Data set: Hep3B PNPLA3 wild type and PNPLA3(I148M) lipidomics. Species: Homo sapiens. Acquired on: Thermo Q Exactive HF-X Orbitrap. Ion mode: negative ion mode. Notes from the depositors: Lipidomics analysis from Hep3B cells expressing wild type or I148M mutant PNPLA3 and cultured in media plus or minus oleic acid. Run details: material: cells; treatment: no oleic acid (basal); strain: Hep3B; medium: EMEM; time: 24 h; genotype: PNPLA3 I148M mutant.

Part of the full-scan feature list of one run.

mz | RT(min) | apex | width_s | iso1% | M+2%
708.5188 | 10.38 | 1.1e5 | 10 | - | -
221.1542 | 10.38 | 9.2e4 | 25 | - | -
741.5207 | 10.38 | 9.1e4 | 13 | - | -
798.6506 | 10.38 | 8.8e4 | 8 | - | -
344.9788 | 10.38 | 8.5e4 | 25 | - | -
462.3226 | 10.38 | 6.8e4 | 9 | - | -
313.2381 | 10.38 | 6.2e4 | 14 | - | -
219.8782 | 10.38 | 5.9e4 | 17 | - | -
859.5836 | 10.40 | 1.8e5 | 20 | - | -
899.4859 | 10.40 | 1.5e5 | 11 | - | -
694.4819 | 10.40 | 1.2e5 | 4 | - | -
1458.1474 | 10.40 | 1.1e5 | 12 | 93 | -
744.5954 | 10.40 | 8.0e4 | 11 | - | -
844.5956 | 10.41 | 2.8e5 | 15 | 45 | -
721.5851 | 10.41 | 1.8e5 | 14 | 71 | -
735.5813 | 10.41 | 1.8e5 | 20 | - | -
727.6005 | 10.41 | 1.5e5 | 17 | - | -
544.4498 | 10.41 | 1.5e5 | 7 | - | -
816.6555 | 10.41 | 1.5e5 | 15 | - | -
935.5658 | 10.41 | 1.0e5 | 7 | - | -
481.4624 | 10.41 | 8.7e4 | 35 | - | -
951.5226 | 10.43 | 2.5e5 | 6 | 41 | -
796.5922 | 10.43 | 8.5e4 | 12 | - | -
407.1685 | 10.43 | 7.7e4 | 9 | - | -
738.5820 | 10.43 | 7.1e4 | 7 | - | -
508.4731 | 10.44 | 2.0e5 | 7 | - | -
571.4693 | 10.44 | 1.4e5 | 8 | - | -
846.5300 | 10.44 | 1.3e5 | 9 | - | -
740.5161 | 10.46 | 3.0e5 | 13 | - | -
311.2232 | 10.46 | 5.0e4 | 5 | - | -
293.1758 | 10.47 | 3.8e5 | 79 | - | -
773.1471 | 10.47 | 8.7e4 | 8 | - | -
228.9054 | 10.47 | 8.4e4 | 6 | - | -
440.4185 | 10.47 | 7.2e4 | 7 | - | -
796.5141 | 10.47 | 7.1e4 | 9 | - | -
926.5916 | 10.47 | 6.8e4 | 6 | - | -
220.8771 | 10.47 | 6.8e4 | 6 | - | -
248.9525 | 10.47 | 6.3e4 | 6 | - | -
1549.0762 | 10.47 | 5.0e4 | 5 | - | -
794.5558 | 10.49 | 2.5e5 | 12 | - | -
